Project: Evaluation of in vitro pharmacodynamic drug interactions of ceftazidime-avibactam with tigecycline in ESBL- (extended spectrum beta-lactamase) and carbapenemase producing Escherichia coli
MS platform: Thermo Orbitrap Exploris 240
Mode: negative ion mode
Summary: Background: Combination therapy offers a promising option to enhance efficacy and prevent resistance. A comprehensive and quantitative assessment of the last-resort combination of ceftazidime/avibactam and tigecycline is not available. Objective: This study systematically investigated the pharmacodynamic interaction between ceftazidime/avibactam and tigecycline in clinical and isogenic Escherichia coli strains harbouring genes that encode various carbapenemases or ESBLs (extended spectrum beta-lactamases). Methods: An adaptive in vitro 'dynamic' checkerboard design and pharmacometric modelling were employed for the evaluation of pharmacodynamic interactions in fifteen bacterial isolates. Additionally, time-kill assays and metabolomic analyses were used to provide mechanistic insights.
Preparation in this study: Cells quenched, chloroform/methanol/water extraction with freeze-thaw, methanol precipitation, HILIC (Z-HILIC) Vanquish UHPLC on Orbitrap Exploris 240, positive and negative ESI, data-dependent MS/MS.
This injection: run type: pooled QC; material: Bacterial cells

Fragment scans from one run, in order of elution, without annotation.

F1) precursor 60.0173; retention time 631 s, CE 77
60.017 / 100

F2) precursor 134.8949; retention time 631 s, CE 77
48.795 / 5; 50.726 / 5; 72.705 / 5; 81.299 / 5; 83.404 / 5; 99.926 / 12; 134.895 / 100

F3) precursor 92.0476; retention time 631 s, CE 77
54.736 / 13; 56.226 / 14; 69.790 / 12; 87.719 / 12; 92.048 / 100

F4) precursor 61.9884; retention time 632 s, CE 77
45.994 / 6; 61.988 / 100

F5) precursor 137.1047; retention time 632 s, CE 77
52.494 / 10; 102.356 / 9; 108.670 / 9; 137.105 / 100

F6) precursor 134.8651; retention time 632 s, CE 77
99.926 / 12; 111.995 / 5; 134.866 / 100

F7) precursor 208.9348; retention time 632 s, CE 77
53.229 / 69; 96.109 / 73; 99.495 / 65; 118.929 / 100; 141.283 / 81

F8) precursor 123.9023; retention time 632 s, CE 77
54.990 / 8; 91.907 / 9; 94.031 / 10; 123.902 / 100

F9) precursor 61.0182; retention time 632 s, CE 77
61.018 / 100

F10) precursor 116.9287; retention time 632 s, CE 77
73.030 / 3; 99.926 / 32; 103.015 / 3; 116.929 / 100

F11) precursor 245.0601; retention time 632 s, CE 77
61.988 / 59; 127.947 / 18; 129.104 / 22; 160.083 / 100

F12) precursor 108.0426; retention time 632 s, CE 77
55.216 / 14; 72.989 / 16; 77.028 / 100; 108.043 / 24

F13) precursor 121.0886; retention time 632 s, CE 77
75.278 / 15; 79.175 / 14; 101.418 / 13; 121.089 / 100

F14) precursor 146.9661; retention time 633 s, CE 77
45.994 / 4; 61.988 / 100; 146.966 / 1

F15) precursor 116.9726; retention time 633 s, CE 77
59.014 / 13; 73.029 / 12; 87.981 / 7; 99.926 / 100

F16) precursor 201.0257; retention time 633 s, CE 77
47.264 / 3; 57.402 / 2; 59.014 / 100; 59.138 / 2; 59.277 / 2; 63.554 / 2; 139.436 / 3; 157.036 / 6; 201.026 / 10

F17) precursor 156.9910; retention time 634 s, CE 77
59.014 / 100; 90.593 / 5; 110.979 / 5; 132.794 / 5; 141.246 / 5

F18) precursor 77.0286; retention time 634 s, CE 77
41.377 / 19; 41.770 / 17; 77.029 / 100

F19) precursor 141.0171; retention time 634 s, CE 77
59.014 / 100

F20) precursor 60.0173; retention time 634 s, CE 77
59.014 / 1; 60.017 / 100

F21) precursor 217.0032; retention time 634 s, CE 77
53.005 / 2; 59.014 / 100; 174.993 / 27; 217.004 / 12

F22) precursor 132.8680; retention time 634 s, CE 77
42.104 / 6; 52.509 / 5; 60.765 / 6; 90.626 / 6; 103.346 / 5; 132.868 / 100

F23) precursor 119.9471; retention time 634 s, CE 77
57.690 / 10; 61.988 / 100; 67.355 / 9; 101.073 / 9; 104.582 / 9

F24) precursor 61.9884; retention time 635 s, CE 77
45.994 / 7; 61.988 / 100

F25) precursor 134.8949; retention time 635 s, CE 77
51.785 / 3; 71.864 / 4; 72.212 / 3; 73.665 / 3; 99.926 / 13; 134.895 / 100

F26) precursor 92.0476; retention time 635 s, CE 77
56.593 / 17; 65.015 / 29; 92.048 / 100

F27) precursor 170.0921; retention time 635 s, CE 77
42.391 / 54; 43.731 / 43; 53.131 / 50; 55.293 / 54; 124.091 / 45; 153.065 / 100

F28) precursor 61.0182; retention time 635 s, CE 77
61.018 / 100

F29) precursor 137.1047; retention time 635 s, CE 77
92.926 / 7; 99.926 / 14; 109.883 / 7; 137.105 / 100

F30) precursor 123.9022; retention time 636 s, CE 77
46.365 / 11; 55.286 / 8; 64.065 / 8; 68.029 / 8; 71.583 / 9; 123.902 / 100
